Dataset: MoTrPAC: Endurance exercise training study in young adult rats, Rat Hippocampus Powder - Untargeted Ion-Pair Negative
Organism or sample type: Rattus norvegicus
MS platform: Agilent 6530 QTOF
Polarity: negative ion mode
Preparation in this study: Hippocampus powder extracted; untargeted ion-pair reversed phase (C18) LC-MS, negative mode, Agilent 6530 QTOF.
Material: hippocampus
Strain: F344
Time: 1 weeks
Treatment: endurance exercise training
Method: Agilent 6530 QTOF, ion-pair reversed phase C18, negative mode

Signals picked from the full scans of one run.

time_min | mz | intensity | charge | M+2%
9.46 | 302.099 | 4.0e3 | - | -
9.46 | 1022.112 | 4.0e3 | 1 | 20
9.46 | 742.114 | 2.4e3 | - | -
9.46 | 175.044 | 2.2e3 | - | -
9.46 | 931.160 | 2.0e3 | 1 | -
9.46 | 890.136 | 1.3e3 | 1 | -
9.46 | 1038.082 | 1.2e3 | - | -
9.46 | 954.135 | 1.1e3 | - | -
9.46 | 477.149 | 1.1e3 | - | -
9.48 | 1095.044 | 4.0e3 | 1 | -
9.48 | 543.086 | 1.6e3 | - | -
9.50 | 346.056 | 2.9e3 | - | -
9.50 | 499.130 | 2.2e3 | - | -
9.50 | 284.088 | 1.4e3 | - | -
9.50 | 960.078 | 1.3e3 | - | -
9.50 | 782.138 | 1.1e3 | - | -
9.51 | 521.106 | 2.8e3 | - | -
9.51 | 387.040 | 2.1e3 | - | -
9.51 | 88.041 | 1.6e3 | - | -
9.51 | 582.054 | 1.2e3 | - | -
9.53 | 1000.113 | 3.1e3 | 1 | -
9.53 | 759.113 | 1.8e3 | - | -
9.53 | 505.062 | 1.4e3 | - | -
9.53 | 572.007 | 1.4e3 | - | -
9.53 | 1026.098 | 1.3e3 | - | -
9.53 | 747.056 | 1.3e3 | - | -
9.53 | 740.115 | 1.3e3 | 1 | -
9.53 | 491.030 | 1.3e3 | - | -
9.53 | 1044.095 | 1.3e3 | - | -
9.53 | 944.086 | 1.2e3 | - | -
9.53 | 409.019 | 1.2e3 | - | -
9.53 | 688.060 | 1.2e3 | - | -
9.53 | 831.076 | 1.1e3 | - | -
9.53 | 978.122 | 1.0e3 | - | -
9.55 | 807.086 | 4.7e3 | 1 | -
9.55 | 1028.105 | 3.9e3 | 1 | -
9.55 | 415.034 | 3.8e3 | 1 | -
9.55 | 1004.115 | 3.3e3 | 1 | -
9.55 | 130.051 | 2.2e3 | - | -
9.55 | 612.064 | 2.0e3 | - | -
9.55 | 550.028 | 1.7e3 | - | -
9.55 | 1185.078 | 1.4e3 | - | -
9.55 | 769.039 | 1.3e3 | - | -
9.55 | 710.041 | 1.2e3 | - | -
9.55 | 964.063 | 1.2e3 | - | -
9.55 | 481.050 | 1.2e3 | - | -
9.55 | 998.096 | 1.1e3 | - | -
9.55 | 689.268 | 1.0e3 | - | -
9.56 | 456.048 | 2.9e3 | - | -
9.56 | 686.123 | 2.6e3 | 1 | -
9.56 | 610.059 | 1.1e3 | - | -
9.56 | 1177.145 | 1.1e3 | - | -
9.58 | 653.079 | 1.6e3 | - | -
9.58 | 478.031 | 1.4e3 | - | -
9.58 | 435.119 | 1.1e3 | - | -
9.58 | 397.087 | 1.1e3 | - | -
9.60 | 675.060 | 1.1e3 | - | -
9.60 | 697.045 | 1.0e3 | - | -
9.60 | 1193.116 | 1.0e3 | - | -
9.61 | 777.077 | 3.7e3 | 1 | -
9.61 | 652.342 | 3.3e3 | 1 | -
9.61 | 1147.145 | 1.5e3 | 1 | -
9.61 | 200.057 | 1.3e3 | - | -
9.61 | 996.083 | 1.0e3 | - | -
9.63 | 886.450 | 4.9e3 | 1 | -
9.63 | 883.475 | 4.3e3 | 1 | 17
9.63 | 842.426 | 1.9e3 | 1 | -
9.63 | 1169.126 | 1.8e3 | - | -
9.63 | 682.128 | 1.7e3 | - | -
9.63 | 961.081 | 1.7e3 | - | -
9.63 | 392.113 | 1.7e3 | - | -
9.63 | 839.449 | 1.5e3 | 1 | -
9.63 | 1170.397 | 1.2e3 | - | -
9.63 | 905.125 | 1.2e3 | 1 | -
9.63 | 426.026 | 1.1e3 | - | -
9.65 | 810.050 | 4.2e3 | 1 | -
9.65 | 382.100 | 4.0e3 | - | -
9.65 | 834.089 | 3.5e3 | 1 | -
9.65 | 1084.093 | 2.1e3 | 1 | -
9.65 | 1183.077 | 1.7e3 | - | -
9.65 | 832.035 | 1.5e3 | - | -
9.65 | 963.151 | 1.2e3 | - | -
9.65 | 662.049 | 1.2e3 | - | -
9.66 | 687.050 | 2.6e3 | 1 | -
9.66 | 856.070 | 1.9e3 | 1 | -
9.66 | 115.004 | 1.8e3 | - | -
9.66 | 639.045 | 1.6e3 | - | -
9.66 | 878.050 | 1.6e3 | 1 | -
9.66 | 789.376 | 1.5e3 | - | -
9.66 | 1106.073 | 1.5e3 | 1 | -
9.68 | 207.015 | 5.0e3 | - | -
9.68 | 1045.051 | 4.3e3 | 1 | -
9.68 | 1138.372 | 2.8e3 | 1 | 28
9.68 | 718.042 | 2.6e3 | 1 | -
9.68 | 968.045 | 1.8e3 | 1 | -
9.68 | 990.024 | 1.5e3 | - | -
9.68 | 740.022 | 1.4e3 | - | -
9.68 | 1130.076 | 1.3e3 | - | -
9.68 | 1067.035 | 1.2e3 | - | -
9.68 | 228.998 | 1.2e3 | - | -
